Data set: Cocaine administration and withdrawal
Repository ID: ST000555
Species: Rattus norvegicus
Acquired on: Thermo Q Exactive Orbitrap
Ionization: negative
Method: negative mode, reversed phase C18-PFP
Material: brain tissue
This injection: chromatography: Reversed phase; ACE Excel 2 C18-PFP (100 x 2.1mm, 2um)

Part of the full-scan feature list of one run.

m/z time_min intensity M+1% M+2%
357.0 4.79 1.0e4 - -
355.2 4.79 7.9e3 - -
359.3 4.80 3.3e4 30 -
363.0 4.80 1.3e4 - -
227.2 4.81 1.6e4 - -
348.0 4.81 1.5e4 - -
502.2 4.81 1.0e4 51 -
350.0 4.81 1.0e4 - -
372.4 4.81 6.4e3 - -
381.3 4.82 3.6e4 - -
505.9 4.82 2.6e4 27 -
527.3 4.82 9.6e3 - -
508.2 4.82 5.7e3 - -
317.1 4.83 2.5e4 32 -
406.3 4.83 1.1e4 - -
209.1 4.83 6.7e3 - -
859.3 4.83 6.0e3 - -
405.3 4.84 7.6e3 - -
345.4 4.85 2.8e4 24 -
344.5 4.85 2.4e4 - -
343.5 4.85 2.0e4 - -
342.5 4.85 1.3e4 - -
341.5 4.85 8.6e3 - -
340.5 4.85 7.0e3 - -
172.1 4.85 6.0e3 - -
338.2 4.85 5.5e3 - -
999.8 4.85 3.3e4 - -
857.2 4.85 2.4e4 - -
334.5 4.85 8.4e3 - -
452.3 4.85 8.3e3 - -
453.4 4.86 1.3e4 - -
325.2 4.86 9.2e3 34 -
524.5 4.86 8.2e3 46 -
156.1 4.87 3.1e4 - -
213.2 4.87 2.9e4 - -
335.3 4.87 2.5e4 32 -
337.3 4.87 1.6e4 - -
693.5 4.87 1.6e4 55 -
441.1 4.87 1.3e4 28 -
419.0 4.87 1.3e4 - -
915.0 4.87 9.1e3 - -
912.6 4.87 6.2e3 - -
388.3 4.87 5.7e3 - -
239.2 4.88 6.1e3 - -
762.6 4.88 5.9e3 - -
455.3 4.88 3.5e4 23 -
287.2 4.88 2.7e4 17 -
180.2 4.88 8.5e3 - -
383.2 4.88 8.5e3 - -
309.2 4.88 7.0e3 - -
477.3 4.88 6.8e3 - -
512.5 4.88 5.9e3 - -
481.2 4.89 1.1e4 - -
394.3 4.89 8.7e3 - -
386.3 4.89 7.9e3 - -
348.3 4.89 7.2e3 - -
835.3 4.89 7.2e3 - -
229.1 4.90 1.4e4 - -
831.4 4.90 1.2e4 - -
228.6 4.90 7.1e3 - -
395.3 4.90 6.5e3 - -
381.2 4.90 3.0e4 33 -
380.2 4.90 2.3e4 - -
893.5 4.90 1.3e4 - -
520.4 4.90 9.2e3 29 -
303.1 4.90 7.8e3 - -
236.1 4.90 7.2e3 - -
837.4 4.90 7.2e3 - -
647.5 4.90 5.7e3 - -
492.4 4.90 5.7e3 - -
281.2 4.91 1.3e4 - -
187.3 4.91 1.3e4 - -
257.2 4.91 1.0e4 - -
815.2 4.91 9.0e3 - -
195.2 4.91 8.5e3 - -
374.2 4.91 7.9e3 - -
307.2 4.91 7.3e3 - -
978.1 4.91 6.7e3 - -
890.6 4.91 6.4e3 - -
727.2 4.91 6.1e3 - -
260.1 4.92 1.1e4 - -
311.2 4.92 3.6e4 - -
183.1 4.92 1.5e4 - -
433.3 4.92 9.4e3 - -
857.1 4.92 9.1e3 35 -
483.2 4.92 8.1e3 - -
376.4 4.93 3.3e4 40 -
297.2 4.93 1.6e4 - -
535.6 4.93 1.5e4 56 -
391.0 4.93 9.1e3 - -
323.2 4.93 6.3e3 - -
525.4 4.93 5.6e3 - -
848.4 4.94 8.1e3 - -
342.2 4.94 6.9e3 - -
565.3 4.94 6.0e3 52 -
250.3 4.95 1.5e4 - -
315.2 4.95 1.3e4 - -
431.3 4.95 7.7e3 - -
253.2 4.96 1.6e4 - -
265.2 4.96 9.0e3 - -
